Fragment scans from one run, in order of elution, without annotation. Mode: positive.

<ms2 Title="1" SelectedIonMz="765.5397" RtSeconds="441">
<productMz>146.9868 173.1312 184.0763 327.1678 396.9462 496.3479 564.5492 709.5181 710.5176 765.5436</productMz>
<intensity>10 10 11 12 12 11 10 18 14 100</intensity>
</ms2>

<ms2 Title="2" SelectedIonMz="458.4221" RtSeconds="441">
<productMz>136.9350 156.1426 174.1490 217.0072 228.9076 236.0628 241.9826 320.1894 345.3883 347.2326</productMz>
<intensity>15 27 100 16 16 15 16 15 16 16</intensity>
</ms2>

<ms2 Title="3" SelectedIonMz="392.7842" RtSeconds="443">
<productMz>149.0240 262.1846 270.9585 295.1934 310.1100 321.2111 339.2245 351.8651 352.2348 357.2328</productMz>
<intensity>100 54 43 57 47 79 65 50 44 51</intensity>
</ms2>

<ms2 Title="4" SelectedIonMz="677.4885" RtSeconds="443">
<productMz>286.3217 307.1626 432.1921 451.8016 461.2799 522.3428 553.7584 562.7349 627.6804 677.4855</productMz>
<intensity>11 8 8 7 8 9 9 8 7 100</intensity>
</ms2>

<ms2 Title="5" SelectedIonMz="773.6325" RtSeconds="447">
<productMz>125.0057 155.0131 164.0133 184.0756 185.0794 273.1875 508.3825 656.7236 770.5945 773.6368</productMz>
<intensity>4 4 4 100 14 3 8 4 5 12</intensity>
</ms2>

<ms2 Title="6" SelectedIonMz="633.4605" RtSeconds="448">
<productMz>138.0551 184.0827 370.9548 377.8826 397.8745 493.8255 529.0505 540.7877 558.7762 633.4600</productMz>
<intensity>12 11 9 10 11 9 10 9 9 100</intensity>
</ms2>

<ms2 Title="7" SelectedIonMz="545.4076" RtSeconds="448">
<productMz>129.1063 131.1587 172.9610 214.9107 300.9198 320.8807 332.1289 395.4874 440.3436 545.4077</productMz>
<intensity>7 7 7 11 6 8 7 6 7 100</intensity>
</ms2>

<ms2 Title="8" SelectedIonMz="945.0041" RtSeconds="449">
<productMz>123.9421 460.8398 736.3709 739.1711 770.6768 779.4475 796.7333 859.8525 942.4677 945.0130</productMz>
<intensity>54 42 42 58 62 49 44 46 53 100</intensity>
</ms2>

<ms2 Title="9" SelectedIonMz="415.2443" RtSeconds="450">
<productMz>104.1090 295.1961 296.2041 313.2062 321.2111 331.2218 337.2079 339.2234 340.2273 363.7760</productMz>
<intensity>44 100 34 72 49 51 64 32 36 33</intensity>
</ms2>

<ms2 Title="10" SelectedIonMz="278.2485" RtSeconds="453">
<productMz>153.0544 166.0843 170.9671 190.9089 198.9133 212.9482 222.9370 228.9378 234.9562 254.9565</productMz>
<intensity>49 49 100 58 57 61 65 63 93 48</intensity>
</ms2>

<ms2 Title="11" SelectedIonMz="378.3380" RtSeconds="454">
<productMz>131.0037 188.9232 210.9404 232.9481 258.8820 294.9037 296.8975 311.1894 311.2676 312.9195</productMz>
<intensity>44 53 42 44 54 39 43 100 43 44</intensity>
</ms2>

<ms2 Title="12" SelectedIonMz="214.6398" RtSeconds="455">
<productMz>97.9926 112.9887 131.0010 149.0133 163.0106 167.0269 171.0166 171.0921 173.9361 190.0409</productMz>
<intensity>26 27 100 46 29 42 42 28 30 42</intensity>
</ms2>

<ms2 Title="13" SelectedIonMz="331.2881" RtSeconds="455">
<productMz>93.9569 95.0886 96.0870 97.1002 123.1158 159.9883 218.9670 308.9231 313.2194 322.9160</productMz>
<intensity>20 100 18 18 19 19 21 22 29 20</intensity>
</ms2>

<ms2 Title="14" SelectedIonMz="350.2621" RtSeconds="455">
<productMz>112.0288 131.0018 149.0140 223.0525 231.1455 240.1506 295.1992 296.2010 313.2083 331.2194</productMz>
<intensity>100 48 15 81 48 14 28 13 51 62</intensity>
</ms2>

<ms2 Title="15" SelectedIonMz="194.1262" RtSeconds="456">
<productMz>97.0159 99.9765 112.9901 116.0319 123.1149 131.0023 131.0721 133.0068 149.0124 166.1151</productMz>
<intensity>34 35 38 34 32 100 37 48 51 36</intensity>
</ms2>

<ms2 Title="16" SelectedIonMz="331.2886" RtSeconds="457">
<productMz>92.0778 95.0867 105.0684 109.1017 111.1139 117.9715 123.1181 145.1043 256.8986 313.2032</productMz>
<intensity>27 100 28 35 25 27 50 24 25 26</intensity>
</ms2>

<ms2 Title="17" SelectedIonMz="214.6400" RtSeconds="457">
<productMz>98.9761 112.9887 121.0632 121.1026 131.0027 142.1420 149.0140 166.9857 167.0245 183.0877</productMz>
<intensity>39 22 27 33 100 24 38 31 27 26</intensity>
</ms2>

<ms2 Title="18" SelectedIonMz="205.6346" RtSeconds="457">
<productMz>98.9776 109.1011 112.9926 115.0244 131.0042 132.0065 137.0584 143.9964 149.0132 151.0054</productMz>
<intensity>18 15 53 24 100 21 14 17 41 28</intensity>
</ms2>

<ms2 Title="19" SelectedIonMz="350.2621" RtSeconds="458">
<productMz>112.0295 123.1185 149.0133 223.0519 231.1455 295.2025 296.1984 313.2078 331.2139 331.3206</productMz>
<intensity>69 40 53 91 92 100 37 50 36 36</intensity>
</ms2>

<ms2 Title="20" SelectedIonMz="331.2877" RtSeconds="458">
<productMz>95.0930 109.1012 110.1049 112.9887 147.1168 181.0816 184.0719 196.9170 217.1303 263.8801</productMz>
<intensity>48 100 34 35 44 36 34 32 34 39</intensity>
</ms2>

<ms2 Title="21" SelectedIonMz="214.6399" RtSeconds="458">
<productMz>84.9565 102.9696 131.0020 132.0948 134.9788 143.9988 149.0148 170.0238 194.9030 200.9563</productMz>
<intensity>46 42 100 46 47 43 89 32 38 38</intensity>
</ms2>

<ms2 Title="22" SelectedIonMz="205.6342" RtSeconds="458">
<productMz>119.0070 128.9888 131.0022 132.0070 134.9978 139.0061 149.0129 167.0269 174.9480 183.0231</productMz>
<intensity>29 27 100 30 27 29 50 45 34 27</intensity>
</ms2>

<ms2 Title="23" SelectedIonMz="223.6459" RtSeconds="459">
<productMz>119.0266 131.0020 143.9964 149.0144 158.9727 173.0212 176.9840 180.1776 181.9906 199.9504</productMz>
<intensity>22 100 25 40 28 18 36 18 21 23</intensity>
</ms2>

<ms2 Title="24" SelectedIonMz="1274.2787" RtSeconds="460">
<productMz>353.2719 353.8689 354.2734 743.5494 760.1548 794.6001 944.0059 1015.0024 1137.4276 1146.5878</productMz>
<intensity>100 13 25 12 15 10 21 14 12 11</intensity>
</ms2>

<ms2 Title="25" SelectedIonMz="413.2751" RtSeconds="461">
<productMz>294.1946 295.1971 301.1490 313.2095 331.2208 337.2100 339.2262 343.1965 364.2126 398.8676</productMz>
<intensity>54 63 57 77 64 100 72 72 51 55</intensity>
</ms2>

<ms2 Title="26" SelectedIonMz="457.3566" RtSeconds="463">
<productMz>136.9280 154.9437 162.0490 163.1555 222.0286 313.2101 349.2121 361.2826 392.1629 457.3521</productMz>
<intensity>25 33 28 28 31 39 28 26 26 100</intensity>
</ms2>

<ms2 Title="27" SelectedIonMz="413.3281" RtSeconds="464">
<productMz>140.9605 250.0295 295.1963 319.1999 321.2133 332.8676 337.2095 339.2217 371.8927 413.3260</productMz>
<intensity>36 31 56 31 26 34 28 51 30 100</intensity>
</ms2>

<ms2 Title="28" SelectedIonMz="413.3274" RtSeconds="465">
<productMz>125.0013 150.1263 184.0755 303.8615 319.1980 331.2238 337.2145 339.2246 355.2192 413.3328</productMz>
<intensity>55 41 46 41 100 44 100 62 49 62</intensity>
</ms2>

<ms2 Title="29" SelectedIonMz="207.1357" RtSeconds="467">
<productMz>125.9849 129.9467 134.9441 136.9350 153.0519 162.1301 163.0970 164.9296 176.9808 196.0466</productMz>
<intensity>100 53 42 44 51 48 57 41 56 40</intensity>
</ms2>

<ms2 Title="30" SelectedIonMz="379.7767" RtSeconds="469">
<productMz>162.9471 219.1762 262.9337 282.0776 294.8792 316.9145 320.2037 331.2160 334.9057 349.6772</productMz>
<intensity>72 67 68 69 86 71 66 68 100 91</intensity>
</ms2>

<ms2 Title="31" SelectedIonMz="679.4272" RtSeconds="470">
<productMz>105.0745 120.0885 150.1286 292.9602 323.1914 401.2401 414.2805 580.4487 580.7508 679.4238</productMz>
<intensity>16 15 17 14 14 13 16 16 13 100</intensity>
</ms2>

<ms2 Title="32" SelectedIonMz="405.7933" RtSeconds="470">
<productMz>184.0781 185.0804 250.1051 274.1670 292.8997 320.2464 321.2165 337.2052 339.2181 340.2250</productMz>
<intensity>100 47 43 41 91 45 68 81 70 57</intensity>
</ms2>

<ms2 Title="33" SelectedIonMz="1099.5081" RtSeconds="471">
<productMz>135.0042 454.9501 569.2375 569.3182 570.1693 570.2395 571.2385 572.2343 573.2267 1033.5050</productMz>
<intensity>2 2 100 3 2 52 18 6 2 2</intensity>
</ms2>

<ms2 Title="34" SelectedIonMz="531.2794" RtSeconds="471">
<productMz>119.0862 120.0898 133.0659 135.0042 153.0031 296.2052 331.2177 423.3179 441.0998 441.5012</productMz>
<intensity>100 15 20 11 8 8 9 9 7 9</intensity>
</ms2>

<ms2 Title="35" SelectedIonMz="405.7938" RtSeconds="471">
<productMz>104.1091 184.0748 242.9261 261.8280 264.2812 336.8863 338.2026 339.2231 340.2289 378.2811</productMz>
<intensity>78 96 47 45 62 46 53 100 61 46</intensity>
</ms2>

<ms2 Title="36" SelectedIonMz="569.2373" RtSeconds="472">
<productMz>116.0512 157.0217 158.9679 256.9050 306.2007 322.8730 339.2245 371.2692 465.3753 569.2365</productMz>
<intensity>7 6 6 7 8 6 7 7 7 100</intensity>
</ms2>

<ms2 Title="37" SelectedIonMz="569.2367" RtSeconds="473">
<productMz>184.0800 321.2087 363.8443 405.1884 430.8113 454.8270 456.3095 465.3710 525.3375 569.2366</productMz>
<intensity>9 10 10 10 9 14 10 11 12 100</intensity>
</ms2>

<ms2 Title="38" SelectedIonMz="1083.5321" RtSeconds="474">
<productMz>548.2646 553.2581 554.2669 554.3078 555.2722 808.5795 808.6191 939.7203 950.7031 992.5684</productMz>
<intensity>26 100 81 30 24 27 28 23 23 25</intensity>
</ms2>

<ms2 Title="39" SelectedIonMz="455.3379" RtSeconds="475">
<productMz>123.1171 125.0035 136.9350 195.9742 223.9634 339.2208 342.8920 360.8969 440.3311 455.3425</productMz>
<intensity>12 16 13 13 27 22 16 19 13 100</intensity>
</ms2>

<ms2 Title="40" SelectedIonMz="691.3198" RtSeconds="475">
<productMz>128.9571 193.0902 227.0956 252.0381 293.9865 304.2675 407.7523 575.7354 629.1073 691.3184</productMz>
<intensity>20 22 20 21 20 20 23 20 21 100</intensity>
</ms2>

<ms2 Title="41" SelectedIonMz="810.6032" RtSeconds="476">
<productMz>146.9856 184.0751 185.0801 208.0028 314.7570 338.2758 339.3015 547.3237 808.5883 808.5983</productMz>
<intensity>6 100 9 15 8 6 6 6 12 6</intensity>
</ms2>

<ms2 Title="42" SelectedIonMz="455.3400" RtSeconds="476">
<productMz>124.9990 295.2059 339.2178 340.8649 342.8888 352.1675 389.9157 414.2724 416.3124 455.3384</productMz>
<intensity>13 14 16 12 15 13 15 13 14 100</intensity>
</ms2>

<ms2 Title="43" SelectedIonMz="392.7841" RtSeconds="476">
<productMz>149.0249 151.1522 180.9531 231.0989 261.2937 313.2043 321.2160 325.2133 331.2231 339.2235</productMz>
<intensity>59 36 36 36 38 43 64 40 47 100</intensity>
</ms2>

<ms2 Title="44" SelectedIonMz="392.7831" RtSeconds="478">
<productMz>147.1196 148.1205 198.0945 222.0197 236.2432 299.9918 321.2120 331.2198 339.2212 340.2268</productMz>
<intensity>100 71 46 39 47 41 43 57 98 85</intensity>
</ms2>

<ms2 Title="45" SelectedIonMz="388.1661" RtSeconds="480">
<productMz>147.1207 149.0310 156.9618 162.1368 270.1271 274.8908 322.8705 327.0994 345.2181 372.2707</productMz>
<intensity>77 38 42 41 38 45 41 39 100 40</intensity>
</ms2>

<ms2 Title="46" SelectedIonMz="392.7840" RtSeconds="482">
<productMz>149.0251 274.9172 321.2107 322.2202 331.2146 339.2260 353.2739 357.2448 377.6660 392.7859</productMz>
<intensity>22 24 51 24 25 100 28 51 23 25</intensity>
</ms2>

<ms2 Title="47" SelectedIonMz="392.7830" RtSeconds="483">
<productMz>194.9364 282.9139 295.1915 303.1891 313.2080 321.2109 323.1520 339.2227 340.2360 345.2108</productMz>
<intensity>36 38 58 62 76 100 40 82 41 43</intensity>
</ms2>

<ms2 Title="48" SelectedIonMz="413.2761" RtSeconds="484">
<productMz>136.9350 142.9571 258.1505 295.1972 311.3189 321.2152 337.2013 339.2247 340.2443 357.2321</productMz>
<intensity>49 47 45 78 44 100 49 43 44 79</intensity>
</ms2>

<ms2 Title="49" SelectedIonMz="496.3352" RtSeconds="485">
<productMz>212.1011 226.9565 334.8911 349.3869 364.8662 406.8646 426.3534 475.2458 475.7623 496.3378</productMz>
<intensity>25 45 22 30 22 26 22 24 23 100</intensity>
</ms2>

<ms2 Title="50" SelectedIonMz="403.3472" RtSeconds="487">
<productMz>123.0773 125.0047 154.9437 164.9577 200.9619 221.1310 321.2130 333.2480 339.2267 357.2377</productMz>
<intensity>44 46 41 34 35 35 55 35 100 34</intensity>
</ms2>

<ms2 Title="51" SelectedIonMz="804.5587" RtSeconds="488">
<productMz>146.9792 184.0767 186.0863 295.1956 340.3103 621.4935 622.4979 623.4888 745.4796 804.5489</productMz>
<intensity>52 100 38 34 34 41 47 34 62 58</intensity>
</ms2>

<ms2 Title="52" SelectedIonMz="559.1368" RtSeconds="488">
<productMz>301.2135 302.1605 302.2258 321.2293 339.2318 343.1911 454.8525 475.1330 507.3779 559.1372</productMz>
<intensity>100 14 15 15 14 15 17 16 15 24</intensity>
</ms2>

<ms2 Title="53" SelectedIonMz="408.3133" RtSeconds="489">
<productMz>107.0936 136.0723 150.0906 167.0706 178.1210 184.0760 250.1785 264.2715 297.2320 333.2517</productMz>
<intensity>69 54 61 54 100 59 87 61 54 81</intensity>
</ms2>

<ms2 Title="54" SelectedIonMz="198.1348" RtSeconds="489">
<productMz>117.0783 123.0928 129.1199 140.9652 156.9611 158.9830 170.9664 176.9781 190.2385 192.9906</productMz>
<intensity>22 21 25 45 100 35 25 23 22 22</intensity>
</ms2>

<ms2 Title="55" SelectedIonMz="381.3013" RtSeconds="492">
<productMz>162.9522 295.1981 296.2018 313.2074 317.1980 323.2844 331.2129 332.2160 360.2544 379.2650</productMz>
<intensity>30 61 24 100 24 30 37 24 25 32</intensity>
</ms2>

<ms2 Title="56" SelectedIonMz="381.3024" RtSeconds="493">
<productMz>112.0303 131.0029 133.0022 165.0829 201.1341 223.0648 313.2078 324.2294 331.2171 332.2148</productMz>
<intensity>100 94 37 33 34 39 43 51 53 45</intensity>
</ms2>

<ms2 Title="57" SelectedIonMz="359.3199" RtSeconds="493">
<productMz>95.0864 96.0870 97.1002 107.0565 109.1024 111.1185 122.1034 194.1952 211.1110 313.2068</productMz>
<intensity>100 28 50 32 52 30 25 28 28 24</intensity>
</ms2>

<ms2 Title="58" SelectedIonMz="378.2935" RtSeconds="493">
<productMz>109.1035 112.0292 131.0027 208.1402 223.0521 245.1612 310.1275 323.2267 341.2430 359.2539</productMz>
<intensity>8 100 18 13 34 44 8 16 18 14</intensity>
</ms2>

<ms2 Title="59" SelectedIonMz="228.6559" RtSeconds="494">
<productMz>124.1217 129.1470 131.0031 138.1019 149.0152 159.1009 167.0287 175.0665 181.0575 187.1303</productMz>
<intensity>44 54 100 44 46 42 53 43 40 44</intensity>
</ms2>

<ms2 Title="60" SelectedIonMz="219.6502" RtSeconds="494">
<productMz>98.9734 103.0221 109.1003 112.9924 131.0022 149.0118 157.1065 176.1478 188.9752 200.9337</productMz>
<intensity>29 26 20 50 100 30 18 21 18 20</intensity>
</ms2>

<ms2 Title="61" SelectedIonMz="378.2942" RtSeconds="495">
<productMz>112.0292 113.0352 149.0140 223.0512 245.1606 276.8907 321.2801 324.2301 328.9196 359.2610</productMz>
<intensity>97 16 15 100 84 17 18 18 24 20</intensity>
</ms2>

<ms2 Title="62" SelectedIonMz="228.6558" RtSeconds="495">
<productMz>95.0869 109.1048 117.9996 131.0048 131.0880 159.0407 171.0921 187.0241 189.0463 200.9478</productMz>
<intensity>59 52 49 100 61 51 53 50 57 50</intensity>
</ms2>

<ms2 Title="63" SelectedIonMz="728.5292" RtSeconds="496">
<productMz>146.9839 184.0724 339.2939 340.2973 392.2980 545.4609 546.4606 669.4529 670.4507 728.5325</productMz>
<intensity>76 34 40 29 32 56 29 80 26 100</intensity>
</ms2>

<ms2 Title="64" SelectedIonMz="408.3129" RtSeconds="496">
<productMz>184.0755 198.9722 321.2140 322.2180 323.2200 329.1687 339.2240 340.2299 343.1994 358.2326</productMz>
<intensity>15 23 61 22 23 15 100 19 29 22</intensity>
</ms2>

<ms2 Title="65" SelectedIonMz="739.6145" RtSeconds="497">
<productMz>146.9812 164.0087 184.0766 185.0723 381.3015 382.3011 387.2480 425.3308 580.7844 683.5101</productMz>
<intensity>19 28 48 19 100 22 21 19 17 28</intensity>
</ms2>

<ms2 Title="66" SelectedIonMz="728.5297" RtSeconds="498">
<productMz>146.9837 184.0766 337.2795 339.2946 405.7878 523.4804 545.4600 669.4561 670.4531 728.5240</productMz>
<intensity>90 53 38 40 27 29 100 50 38 67</intensity>
</ms2>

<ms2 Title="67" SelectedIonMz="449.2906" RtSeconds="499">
<productMz>123.0442 140.0428 281.1759 324.2262 329.2470 346.2405 381.3053 382.3009 429.2307 432.2914</productMz>
<intensity>36 37 32 35 68 36 100 95 41 37</intensity>
</ms2>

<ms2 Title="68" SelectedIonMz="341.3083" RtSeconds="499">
<productMz>95.0879 109.1044 111.1180 123.1171 124.1172 159.1361 184.8179 212.9221 252.9141 320.1503</productMz>
<intensity>44 100 40 39 41 59 42 51 48 36</intensity>
</ms2>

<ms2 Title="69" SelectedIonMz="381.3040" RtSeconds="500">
<productMz>111.1252 131.0040 135.0019 149.0152 223.0485 331.2156 341.2440 342.2438 359.2543 360.2529</productMz>
<intensity>43 100 67 50 99 44 60 40 64 64</intensity>
</ms2>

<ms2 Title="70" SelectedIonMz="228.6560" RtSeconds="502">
<productMz>109.1018 131.0010 149.0155 149.1306 156.0382 163.9852 167.0243 168.0547 168.0728 191.1262</productMz>
<intensity>64 100 45 37 32 30 33 33 30 38</intensity>
</ms2>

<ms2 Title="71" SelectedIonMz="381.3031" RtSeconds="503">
<productMz>112.0303 113.0331 131.0019 149.0141 149.1330 220.9357 223.0519 253.1325 308.9091 341.2430</productMz>
<intensity>35 40 100 88 36 40 37 40 38 42</intensity>
</ms2>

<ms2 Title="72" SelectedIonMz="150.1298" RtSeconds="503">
<productMz>106.0673 118.0659 119.0733 120.0817 121.0847 122.0964 134.0978 135.1056 136.1084 150.1296</productMz>
<intensity>4 2 2 23 4 2 38 100 13 17</intensity>
</ms2>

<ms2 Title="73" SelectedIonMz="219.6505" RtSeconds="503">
<productMz>98.9782 100.9951 112.9901 115.0244 116.9901 131.0029 133.0091 149.0154 158.9679 177.0841</productMz>
<intensity>13 26 26 12 13 100 12 24 13 17</intensity>
</ms2>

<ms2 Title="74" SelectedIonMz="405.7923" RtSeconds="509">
<productMz>184.0744 193.1566 193.9595 235.1464 276.9073 319.1895 321.2123 339.2210 378.2425 405.7932</productMz>
<intensity>75 38 41 42 39 41 74 100 43 71</intensity>
</ms2>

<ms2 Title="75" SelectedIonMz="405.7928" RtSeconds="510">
<productMz>184.0757 264.2682 292.9057 321.2115 323.1664 339.2236 340.2310 343.1976 357.2388 404.2395</productMz>
<intensity>100 40 46 71 51 90 37 37 66 39</intensity>
</ms2>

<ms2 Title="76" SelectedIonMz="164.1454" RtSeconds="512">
<productMz>84.9620 94.0649 120.0826 134.0957 135.1042 136.1100 138.0925 149.1185 155.9561 164.1416</productMz>
<intensity>27 25 61 100 76 26 41 26 38 53</intensity>
</ms2>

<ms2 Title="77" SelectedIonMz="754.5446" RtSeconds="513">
<productMz>146.9802 184.0734 389.3101 421.3098 549.4850 571.4849 572.4904 696.4707 709.5356 754.5482</productMz>
<intensity>70 51 49 24 37 49 27 29 28 100</intensity>
</ms2>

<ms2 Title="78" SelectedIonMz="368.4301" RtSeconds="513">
<productMz>125.0057 173.0762 206.9332 244.8921 252.9078 270.9193 271.0994 301.1995 302.8909 368.4307</productMz>
<intensity>12 13 11 10 16 9 15 9 11 100</intensity>
</ms2>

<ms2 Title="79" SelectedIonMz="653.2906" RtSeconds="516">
<productMz>226.9539 329.0951 367.1507 385.1618 409.0698 465.1263 541.1608 597.2218 598.2297 653.2939</productMz>
<intensity>29 37 18 19 20 18 34 100 36 52</intensity>
</ms2>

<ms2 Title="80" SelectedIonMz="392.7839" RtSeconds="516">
<productMz>104.1097 174.1277 261.1940 262.1534 331.2266 362.2620 362.3464 371.2289 371.2670 371.7749</productMz>
<intensity>32 33 36 34 64 59 39 38 100 33</intensity>
</ms2>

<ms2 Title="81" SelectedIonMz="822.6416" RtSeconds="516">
<productMz>184.0745 249.1712 696.4660 754.5519 755.5535 759.5369 763.5865 764.5595 819.6199 822.6436</productMz>
<intensity>100 18 32 62 19 21 20 21 21 24</intensity>
</ms2>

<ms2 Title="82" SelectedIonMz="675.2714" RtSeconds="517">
<productMz>175.0402 200.9603 223.1005 262.9305 393.2435 407.1465 408.1452 515.8226 643.9443 675.2717</productMz>
<intensity>20 18 15 15 18 51 14 16 16 100</intensity>
</ms2>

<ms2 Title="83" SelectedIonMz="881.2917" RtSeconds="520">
<productMz>184.0739 471.1133 472.1147 473.1130 475.0924 478.2442 719.1747 720.7606 745.8468 816.5609</productMz>
<intensity>72 94 39 100 31 38 32 39 38 32</intensity>
</ms2>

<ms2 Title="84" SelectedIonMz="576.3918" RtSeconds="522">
<productMz>188.1035 197.9797 392.7819 400.0450 439.2626 440.1808 477.3219 514.3231 552.2468 576.3943</productMz>
<intensity>20 22 21 22 23 21 21 22 21 100</intensity>
</ms2>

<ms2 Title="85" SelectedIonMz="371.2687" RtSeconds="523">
<productMz>133.9794 153.0150 240.0300 264.2617 285.0066 287.1744 306.8941 324.3322 362.7670 369.4258</productMz>
<intensity>24 30 24 25 25 22 23 25 24 100</intensity>
</ms2>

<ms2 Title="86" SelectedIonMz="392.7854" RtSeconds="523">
<productMz>113.1411 121.0544 149.0232 254.8071 295.1972 303.1853 339.2333 362.2589 362.9224 371.2660</productMz>
<intensity>22 23 31 23 33 22 24 46 23 100</intensity>
</ms2>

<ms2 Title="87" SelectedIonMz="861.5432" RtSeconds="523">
<productMz>184.0719 407.1778 725.5585 726.5740 735.5464 750.1740 791.5875 794.6063 796.6379 801.5808</productMz>
<intensity>23 23 100 32 36 25 24 52 46 24</intensity>
</ms2>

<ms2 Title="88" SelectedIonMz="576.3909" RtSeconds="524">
<productMz>243.9462 304.9170 312.8919 380.2811 413.1511 439.3002 448.2215 450.8250 573.4623 576.3873</productMz>
<intensity>19 23 25 20 20 20 19 19 22 100</intensity>
</ms2>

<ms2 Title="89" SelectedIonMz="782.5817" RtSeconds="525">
<productMz>184.0754 185.0773 288.9255 337.2771 541.2877 542.4922 597.4977 724.5217 780.5818 782.5732</productMz>
<intensity>100 18 11 16 9 11 14 11 10 12</intensity>
</ms2>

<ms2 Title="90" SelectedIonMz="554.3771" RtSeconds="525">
<productMz>123.0442 177.1079 343.1985 384.2110 415.1965 425.2118 466.8681 510.8266 552.3544 554.3817</productMz>
<intensity>8 9 10 9 10 12 10 14 9 100</intensity>
</ms2>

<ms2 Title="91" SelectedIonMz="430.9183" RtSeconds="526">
<productMz>158.9664 197.0874 209.0830 226.9534 311.2988 337.2095 345.2256 412.3263 429.2059 429.3238</productMz>
<intensity>27 18 23 100 17 27 18 24 16 19</intensity>
</ms2>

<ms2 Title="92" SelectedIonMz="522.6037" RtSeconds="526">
<productMz>97.1002 146.1009 219.0966 268.3083 300.0642 322.8695 370.8820 464.3412 467.2749 522.6022</productMz>
<intensity>12 10 10 16 11 10 12 10 10 100</intensity>
</ms2>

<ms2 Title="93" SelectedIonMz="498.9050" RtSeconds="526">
<productMz>158.9654 181.0843 200.9563 226.9541 227.9632 264.2682 270.9946 294.9427 381.3103 390.8610</productMz>
<intensity>32 19 18 100 14 15 17 25 17 31</intensity>
</ms2>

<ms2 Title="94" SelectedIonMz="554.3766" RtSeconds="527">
<productMz>158.9704 255.1281 282.8971 288.9308 381.3025 447.1730 489.8383 498.5140 510.3544 554.3719</productMz>
<intensity>48 34 34 39 36 43 36 40 35 100</intensity>
</ms2>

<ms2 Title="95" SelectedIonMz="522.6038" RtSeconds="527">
<productMz>139.0367 248.9450 293.1715 345.1442 348.1233 370.0010 371.1695 392.8647 464.3498 522.6002</productMz>
<intensity>12 10 10 12 12 11 13 11 12 100</intensity>
</ms2>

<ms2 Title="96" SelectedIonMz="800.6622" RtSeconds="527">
<productMz>111.1201 143.9367 184.0752 396.3715 453.3596 645.9457 678.5831 725.5803 797.6275 800.6643</productMz>
<intensity>9 9 100 9 9 9 9 9 13 9</intensity>
</ms2>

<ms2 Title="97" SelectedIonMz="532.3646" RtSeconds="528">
<productMz>162.9395 262.9258 329.2478 371.2655 371.7717 372.4051 380.2856 380.7664 392.7859 532.3601</productMz>
<intensity>31 74 30 30 40 36 35 53 31 100</intensity>
</ms2>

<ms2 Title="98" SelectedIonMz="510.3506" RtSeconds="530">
<productMz>135.0014 155.9686 220.9328 236.9412 329.2470 345.2773 371.2040 371.2615 492.5520 510.3474</productMz>
<intensity>14 13 16 19 27 15 18 15 14 100</intensity>
</ms2>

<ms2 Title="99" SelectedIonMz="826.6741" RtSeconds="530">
<productMz>183.0931 184.0765 185.0777 363.3282 366.1484 381.3064 755.5435 823.6493 824.6620 826.6813</productMz>
<intensity>6 100 11 5 5 6 8 9 6 17</intensity>
</ms2>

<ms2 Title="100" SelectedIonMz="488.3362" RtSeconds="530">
<productMz>134.0877 144.0729 283.1315 285.2794 322.7658 341.2398 355.2743 359.2541 398.8875 488.3384</productMz>
<intensity>15 16 13 30 16 27 14 13 15 100</intensity>
</ms2>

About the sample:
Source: Homo sapiens
MS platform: maXis
Material: sputum
Extract: ethyl acetate then methanol
Clinical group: cystic fibrosis
Method: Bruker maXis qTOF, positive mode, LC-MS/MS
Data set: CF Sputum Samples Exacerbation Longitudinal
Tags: cystic fibrosis, sputum
